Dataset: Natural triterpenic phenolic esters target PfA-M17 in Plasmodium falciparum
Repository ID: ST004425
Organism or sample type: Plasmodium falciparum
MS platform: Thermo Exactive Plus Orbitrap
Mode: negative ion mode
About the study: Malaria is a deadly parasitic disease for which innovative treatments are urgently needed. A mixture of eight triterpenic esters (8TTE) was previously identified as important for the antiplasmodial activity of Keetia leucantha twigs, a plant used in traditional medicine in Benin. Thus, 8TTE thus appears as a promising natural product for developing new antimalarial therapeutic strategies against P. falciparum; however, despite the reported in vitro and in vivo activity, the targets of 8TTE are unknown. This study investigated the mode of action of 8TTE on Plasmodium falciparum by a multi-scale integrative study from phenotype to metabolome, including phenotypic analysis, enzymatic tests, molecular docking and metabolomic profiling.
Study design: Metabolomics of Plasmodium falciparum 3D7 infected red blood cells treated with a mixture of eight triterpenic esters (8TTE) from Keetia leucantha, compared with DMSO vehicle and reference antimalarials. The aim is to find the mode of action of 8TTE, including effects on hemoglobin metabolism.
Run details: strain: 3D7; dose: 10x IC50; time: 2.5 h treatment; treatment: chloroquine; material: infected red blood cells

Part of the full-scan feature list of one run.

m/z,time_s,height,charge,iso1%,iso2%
636.529,1169,2.8e6,1,47,-
384.257,1169,1.9e6,-,-,-
355.295,1169,1.0e6,1,23,-
263.211,1169,9.9e5,-,-,-
592.430,1169,9.9e5,1,43,-
326.204,1169,7.6e5,-,-,-
354.263,1169,7.6e5,-,-,-
359.209,1169,7.0e5,-,-,-
356.262,1169,5.2e5,-,-,-
620.424,1169,4.7e5,-,-,-
310.237,1169,4.1e5,-,-,-
426.303,1169,3.8e5,-,-,-
279.159,1169,3.5e6,1,19,-
278.175,1169,3.1e6,1,18,-
280.178,1169,1.9e6,-,-,-
589.383,1169,5.9e5,-,-,-
606.409,1169,5.1e5,-,-,-
469.326,1169,5.0e5,-,-,-
483.305,1169,4.5e5,-,-,-
636.493,1169,4.5e5,-,-,-
594.408,1169,4.4e5,-,-,-
342.208,1169,4.3e5,-,-,-
638.508,1169,4.3e5,-,-,-
630.445,1169,4.3e5,-,-,-
258.170,1169,3.9e5,-,-,-
301.248,1169,3.9e5,-,-,-
536.368,1170,2.8e6,1,34,-
590.414,1170,2.6e6,1,40,-
609.456,1170,2.5e6,1,32,-
294.206,1170,2.3e6,1,17,18
349.248,1170,2.0e6,1,23,-
633.445,1170,1.1e6,1,37,-
265.180,1170,1.1e6,-,-,-
452.384,1170,9.1e5,-,-,-
295.238,1170,8.0e5,-,-,-
603.435,1170,7.5e5,-,-,-
588.399,1170,6.8e5,-,-,-
552.399,1170,5.7e5,-,-,-
702.502,1170,4.8e5,-,-,-
409.269,1170,2.1e6,1,23,-
